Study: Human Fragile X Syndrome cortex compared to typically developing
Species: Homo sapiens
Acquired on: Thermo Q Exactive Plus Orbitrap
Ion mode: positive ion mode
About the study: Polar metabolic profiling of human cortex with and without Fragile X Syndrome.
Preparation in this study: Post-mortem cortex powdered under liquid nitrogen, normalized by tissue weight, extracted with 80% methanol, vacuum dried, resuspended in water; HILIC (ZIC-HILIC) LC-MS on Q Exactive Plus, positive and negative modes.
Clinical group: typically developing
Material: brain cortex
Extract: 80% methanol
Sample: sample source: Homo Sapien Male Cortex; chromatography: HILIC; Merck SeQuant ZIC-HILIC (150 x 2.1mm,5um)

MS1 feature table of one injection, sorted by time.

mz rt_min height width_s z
371.081 0.10 9.7e4 13 -
302.129 0.15 4.3e4 16 -
173.155 0.15 4.2e4 13 -
204.123 0.15 2.5e4 10 -
278.038 0.17 3.7e5 16 -
435.167 0.17 3.4e5 7 -
409.271 0.17 3.1e5 19 -
236.028 0.17 1.7e5 16 -
280.036 0.17 1.7e5 13 -
290.074 0.17 1.5e5 16 -
292.072 0.17 8.8e4 10 -
250.093 0.17 6.4e4 4 -
276.095 0.17 5.8e4 18 -
256.169 0.17 4.7e4 12 -
124.112 0.17 3.0e4 19 -
164.093 0.17 2.9e4 16 -
648.461 0.17 2.7e4 18 -
212.128 0.17 2.7e4 12 -
140.143 0.17 2.5e4 13 -
183.149 0.17 2.4e4 7 -
304.175 0.20 3.4e4 12 -
160.170 0.20 3.3e4 48 -
161.107 0.20 3.3e4 7 -
87.100 0.20 3.0e4 9 -
102.067 0.20 2.6e4 15 -
283.175 0.20 2.6e4 10 -
242.248 0.22 2.9e4 13 -
222.149 0.24 3.2e4 15 -
143.040 0.24 2.9e4 16 -
164.136 0.24 2.9e4 23 -
195.113 0.24 2.7e4 12 -
171.156 0.27 5.3e4 26 -
233.078 0.27 3.7e4 12 -
129.070 0.27 3.6e4 67 -
224.914 0.29 1.8e5 23 -
226.107 0.29 2.3e4 15 -
332.185 0.32 2.9e4 10 -
232.083 0.34 3.2e4 13 -
391.284 0.34 2.9e4 12 -
79.042 0.34 2.7e4 6 -
160.103 0.37 4.0e4 12 -
173.165 0.37 2.9e4 26 -
214.180 0.37 2.7e4 13 -
184.133 0.39 3.1e4 9 -
138.066 0.39 2.8e4 29 -
145.979 0.42 4.4e4 32 -
173.156 0.42 3.4e4 12 -
186.124 0.44 2.7e4 23 -
164.115 0.44 2.5e4 10 -
198.149 0.46 2.7e4 22 -
212.105 0.49 5.1e4 13 -
271.226 0.49 3.3e4 61 -
87.056 0.49 2.2e4 16 -
168.069 0.51 6.5e5 6 -
198.079 0.51 2.2e5 6 -
232.040 0.51 1.1e5 10 -
158.083 0.51 9.8e4 12 -
202.122 0.51 8.4e4 9 -
314.284 0.51 6.1e4 18 -
252.049 0.51 5.3e4 16 -
256.169 0.51 5.3e4 12 -
161.107 0.51 5.0e4 15 -
118.091 0.51 4.9e4 50 -
266.284 0.51 4.9e4 26 -
264.196 0.51 4.5e4 10 -
154.098 0.51 4.2e4 31 -
550.628 0.51 4.0e4 26 -
277.105 0.51 4.0e4 16 -
317.115 0.51 3.5e4 9 -
233.078 0.51 3.4e4 15 -
130.065 0.51 3.1e4 9 -
263.081 0.51 2.9e4 19 -
290.074 0.54 1.6e5 10 -
423.130 0.54 1.6e5 9 -
437.165 0.54 1.6e5 7 -
411.094 0.54 1.6e5 7 -
369.084 0.54 1.6e5 10 -
381.120 0.54 1.1e5 6 -
153.139 0.54 9.5e4 34 -
170.154 0.54 3.8e4 29 -
399.250 0.54 2.9e4 51 -
134.118 0.54 2.5e4 20 -
149.071 0.54 2.4e4 10 -
134.060 0.54 2.1e4 13 -
203.121 0.56 4.3e4 55 -
405.199 0.56 3.3e4 34 -
291.253 0.56 2.8e4 31 -
151.075 0.56 2.8e4 18 -
133.086 0.56 2.7e4 13 -
92.037 0.59 4.1e5 9 -
118.083 0.59 4.7e4 48 -
290.269 0.59 3.4e4 34 -
168.102 0.59 3.1e4 29 -
281.247 0.63 3.4e4 41 -
167.093 0.63 3.1e4 18 -
339.264 0.63 2.6e4 15 -
124.112 0.63 2.5e4 18 -
140.107 0.66 3.2e4 50 -
120.066 0.66 3.1e4 13 -
332.185 0.66 2.8e4 36 -
391.284 0.66 2.8e4 13 -
75.056 0.68 3.2e4 41 -
161.111 0.68 2.7e4 23 -
82.014 0.68 2.2e4 12 -
212.106 0.71 4.9e4 23 -
202.108 0.71 3.5e4 67 -
235.206 0.71 3.2e4 16 -
164.136 0.71 2.7e4 9 -
366.210 0.71 2.6e4 16 -
121.101 0.71 2.1e4 6 -
226.107 0.71 2.0e4 12 -
111.117 0.73 3.8e4 45 -
153.066 0.73 3.1e4 47 -
143.040 0.73 2.3e4 12 -
108.056 0.73 2.2e4 10 -
423.130 0.76 2.1e5 6 -
274.097 0.76 1.7e5 9 -
411.094 0.76 1.6e5 16 -
213.138 0.76 1.4e5 6 -
276.096 0.76 9.3e4 26 -
160.076 0.76 4.2e4 50 -
130.065 0.76 3.9e4 31 -
195.113 0.76 3.8e4 26 -
137.082 0.76 3.5e4 31 -
164.071 0.76 3.4e4 10 -
329.071 0.76 3.1e4 13 -
152.118 0.76 3.1e4 20 -
222.149 0.76 2.9e4 36 -
277.105 0.76 2.8e4 15 -
215.094 0.76 2.7e4 38 -
183.070 0.76 2.5e4 13 -
181.097 0.76 2.4e4 13 -
92.037 0.78 4.5e5 19 -
165.091 0.78 2.6e4 10 -
125.060 0.78 1.9e4 10 -
106.087 0.83 3.8e4 23 -
235.080 0.83 3.3e4 66 -
536.165 0.83 2.9e4 38 -
167.107 0.83 2.8e4 35 -
192.159 0.83 2.8e4 53 -
161.132 0.83 2.6e4 31 -
82.066 0.83 2.5e4 19 -
186.124 0.85 3.3e4 44 -
182.118 0.85 2.9e4 10 -
610.183 0.85 2.7e4 19 -
184.133 0.85 2.2e4 13 -
131.086 0.88 6.6e5 47 -
105.954 0.88 5.3e5 6 -
224.914 0.88 4.8e5 6 -
226.913 0.88 3.8e5 6 -
278.038 0.88 2.9e5 10 -
121.966 0.88 1.7e5 6 -
150.077 0.88 1.1e5 10 -
131.962 0.88 1.0e5 23 -
127.123 0.88 9.8e4 23 -
231.149 0.88 3.9e4 10 -
96.081 0.88 3.4e4 42 -
153.091 0.88 3.3e4 39 -
201.204 0.88 3.0e4 32 -
135.117 0.88 2.9e4 18 -
212.033 0.88 2.9e4 23 -
168.069 0.90 4.5e5 7 -
136.022 0.90 3.7e5 20 1
74.072 0.90 3.5e5 6 -
73.077 0.90 2.4e5 6 -
85.077 0.90 1.6e5 10 -
158.083 0.90 1.3e5 16 -
232.040 0.90 1.2e5 13 -
352.182 0.90 1.1e5 16 -
171.157 0.90 6.0e4 18 -
150.091 0.90 4.4e4 61 -
75.094 0.90 4.2e4 13 -
163.087 0.90 4.1e4 53 -
87.100 0.90 4.0e4 45 -
225.138 0.90 3.5e4 32 -
211.126 0.90 3.4e4 10 -
157.076 0.90 3.2e4 15 -
263.081 0.90 2.8e4 25 -
238.167 0.90 2.8e4 35 -
214.180 0.90 2.7e4 20 -
121.065 0.90 2.4e4 12 -
148.112 0.93 2.8e4 10 -
181.122 0.93 2.8e4 28 -
295.226 0.93 2.1e4 16 -
219.185 0.95 3.3e4 36 -
213.185 0.97 3.6e4 54 -
206.067 0.97 2.4e4 9 -
212.084 1.00 6.0e4 35 -
149.074 1.02 5.3e4 16 -
120.091 1.02 3.2e4 23 -
168.069 1.05 7.1e5 6 -
435.167 1.05 4.6e5 6 1
409.271 1.05 4.2e5 6 1
183.186 1.05 3.6e5 7 -
156.158 1.05 3.0e5 7 -
243.185 1.05 2.9e5 7 -
290.074 1.05 2.1e5 9 -
206.025 1.05 1.9e5 7 -
423.130 1.05 1.9e5 6 -
393.297 1.05 1.5e5 6 -
369.083 1.05 1.3e5 6 -
245.165 1.05 1.0e5 10 -
141.139 1.05 8.7e4 7 -
204.051 1.05 8.0e4 26 -
266.284 1.05 5.7e4 26 -
190.050 1.05 5.5e4 28 -
148.087 1.05 5.0e4 53 -
201.138 1.05 4.6e4 16 -
194.154 1.05 4.5e4 69 -
284.331 1.05 4.4e4 10 -
176.875 1.05 4.0e4 10 -
301.141 1.05 4.0e4 18 -
186.149 1.05 3.7e4 35 -
264.196 1.05 3.6e4 16 -
208.133 1.05 3.5e4 19 -
150.103 1.05 3.4e4 22 -
173.156 1.05 3.3e4 53 -
188.092 1.05 3.3e4 20 -
107.086 1.05 3.2e4 16 -
240.170 1.05 3.1e4 15 -
195.113 1.05 3.1e4 12 -
90.018 1.05 3.0e4 16 -
124.053 1.05 2.9e4 13 -
82.014 1.05 2.8e4 13 -
230.248 1.05 2.6e4 10 -
212.105 1.07 5.0e4 10 -
277.180 1.07 3.1e4 41 -
203.184 1.07 3.0e4 28 -
181.060 1.07 3.0e4 23 -
174.149 1.07 2.9e4 60 -
183.101 1.10 4.8e4 25 -
170.154 1.10 4.0e4 10 -
283.175 1.10 3.9e4 47 -
134.060 1.10 3.6e4 18 -
160.116 1.10 3.5e4 6 -
209.190 1.10 2.7e4 36 -
225.123 1.10 2.7e4 12 -
288.955 1.12 3.2e4 15 -
123.117 1.12 2.9e4 22 -
118.083 1.17 5.0e4 12 -
222.112 1.17 4.3e4 48 -
184.170 1.17 3.3e4 26 -
182.118 1.17 2.9e4 12 -
130.164 1.19 5.2e4 15 -
132.166 1.19 4.2e4 23 -
405.199 1.19 3.2e4 25 -
170.060 1.19 2.7e4 10 -
172.112 1.22 6.8e5 12 1
105.954 1.22 5.2e5 6 -
168.069 1.22 4.8e5 9 -
224.914 1.22 3.9e5 7 -
435.167 1.22 3.5e5 12 -
409.271 1.22 3.0e5 13 -
226.913 1.22 3.0e5 6 -
198.128 1.22 2.3e5 9 -
200.143 1.22 2.1e5 12 -
423.130 1.22 1.6e5 13 -
121.966 1.22 1.3e5 9 -
274.097 1.22 1.3e5 7 -
133.076 1.22 1.2e5 10 -
202.123 1.22 8.5e4 10 -
458.383 1.22 6.6e4 10 -
250.093 1.22 5.8e4 6 -
149.074 1.22 5.2e4 9 -
383.117 1.22 5.1e4 9 -
465.196 1.22 4.6e4 9 -
550.628 1.22 4.4e4 32 -
225.138 1.22 4.2e4 9 -
198.112 1.22 3.8e4 64 -
161.107 1.22 3.5e4 19 -
160.076 1.22 3.4e4 13 -
252.048 1.22 3.0e4 12 -
148.112 1.22 2.4e4 10 -
73.077 1.24 3.1e5 6 -
139.123 1.24 2.2e5 13 -
131.064 1.24 2.1e5 12 -
444.404 1.24 2.0e5 12 1
85.077 1.24 1.9e5 6 -
99.092 1.24 1.5e5 15 -
98.072 1.24 1.5e5 9 -
183.095 1.24 1.3e5 13 -
191.085 1.24 1.3e5 10 -
152.022 1.24 1.3e5 4 -
232.040 1.24 1.2e5 9 -
87.092 1.24 1.2e5 9 -
153.139 1.24 1.0e5 22 -
123.092 1.24 5.9e4 10 -
118.091 1.24 5.4e4 41 -
177.055 1.24 4.8e4 29 -
165.048 1.24 4.7e4 10 -
129.066 1.24 4.1e4 22 -
167.082 1.24 4.1e4 19 -
149.082 1.24 4.0e4 54 -
203.223 1.24 3.9e4 39 -
98.060 1.24 3.9e4 72 -
126.055 1.24 3.8e4 22 -
154.098 1.24 3.6e4 16 -
75.056 1.24 3.6e4 18 -
211.126 1.24 3.6e4 10 -
151.075 1.24 3.1e4 23 -
161.111 1.24 2.8e4 10 -
238.167 1.24 2.5e4 12 -
131.162 1.27 7.8e5 17 -
86.097 1.27 6.4e5 12 -
114.128 1.27 4.6e5 7 -
278.038 1.27 4.3e5 9 -
369.084 1.27 2.3e5 9 -
280.036 1.27 2.2e5 9 -
236.028 1.27 2.2e5 10 -
411.094 1.27 1.9e5 9 -
327.073 1.27 1.6e5 6 -
381.120 1.27 1.3e5 10 -
127.123 1.27 1.1e5 9 -
413.092 1.27 9.4e4 9 -
238.026 1.27 8.8e4 7 -
371.082 1.27 8.7e4 12 -
329.071 1.27 8.0e4 9 -
203.121 1.27 5.6e4 9 -
115.123 1.27 4.5e4 9 -
160.170 1.27 3.8e4 19 -
184.189 1.27 3.6e4 19 -
214.216 1.27 3.5e4 41 -
103.087 1.27 3.3e4 13 -
117.066 1.29 3.3e4 15 -
274.274 1.29 2.6e4 12 -
92.037 1.32 4.4e5 91 -
225.131 1.32 8.5e4 41 -
169.097 1.32 3.0e4 10 -
130.154 1.34 6.1e4 25 -
87.950 1.36 1.1e5 7 -
808.559 1.39 4.7e5 9 1
764.544 1.39 2.6e5 9 1
906.633 1.39 2.6e5 10 1
866.587 1.39 1.2e5 10 -
876.621 1.39 1.0e5 9 -
660.628 1.39 8.3e4 10 -
98.959 1.39 8.0e4 7 -
520.355 1.39 7.4e4 7 -
611.540 1.39 6.2e4 7 -
648.629 1.41 6.6e5 10 1
904.589 1.41 6.1e5 10 1
710.592 1.41 5.6e5 13 1
630.618 1.41 5.4e5 10 1
887.563 1.41 4.7e5 9 1
475.297 1.41 4.6e5 7 1
599.503 1.41 4.6e5 10 1
625.519 1.41 4.4e5 10 1
806.685 1.41 3.7e5 10 1
904.653 1.41 3.2e5 12 1
492.323 1.41 2.9e5 9 1
854.575 1.41 2.8e5 10 1
326.269 1.41 2.5e5 9 -
836.696 1.41 2.1e5 14 1
746.533 1.41 2.1e5 12 1
820.701 1.41 1.9e5 10 1
888.621 1.41 1.8e5 10 1
634.613 1.41 1.8e5 12 1
575.503 1.41 1.8e5 9 1
664.624 1.41 1.7e5 10 1
918.669 1.41 1.7e5 10 1
549.488 1.41 1.6e5 10 -
902.574 1.41 1.6e5 9 1
872.628 1.41 1.6e5 10 1
651.534 1.41 1.5e5 10 1
90.075 1.41 1.4e5 12 -
876.559 1.41 1.4e5 9 1
601.519 1.41 1.3e5 9 -
644.634 1.41 1.2e5 10 1
894.629 1.41 1.2e5 13 1
882.605 1.41 1.1e5 12 1
859.532 1.41 1.1e5 10 -
802.557 1.41 9.9e4 12 -
878.637 1.41 9.5e4 12 -
653.549 1.41 9.5e4 7 -
863.564 1.41 6.5e4 6 -
652.623 1.41 6.4e4 6 -
658.649 1.41 5.9e4 6 -
352.284 1.41 4.9e4 7 -
824.696 1.44 6.8e5 13 1
87.839 1.44 6.3e5 12 -
816.574 1.44 6.0e5 10 1
485.289 1.44 5.8e5 12 1
840.574 1.44 5.7e5 12 1
603.534 1.44 5.6e5 9 1
812.542 1.44 5.2e5 12 1
796.665 1.44 5.1e5 14 1
646.613 1.44 4.4e5 10 1
814.558 1.44 3.5e5 12 1
868.605 1.44 3.2e5 12 1
782.649 1.44 3.1e5 14 1
838.712 1.44 3.1e5 13 1
583.385 1.44 3.0e5 9 1
87.951 1.44 2.8e5 9 -
762.527 1.44 2.7e5 10 1
842.588 1.44 2.7e5 12 1
726.587 1.44 2.7e5 12 1
663.453 1.44 2.6e5 12 1
815.680 1.44 2.5e5 23 1
822.680 1.44 2.4e5 13 1
908.648 1.44 2.4e5 12 1
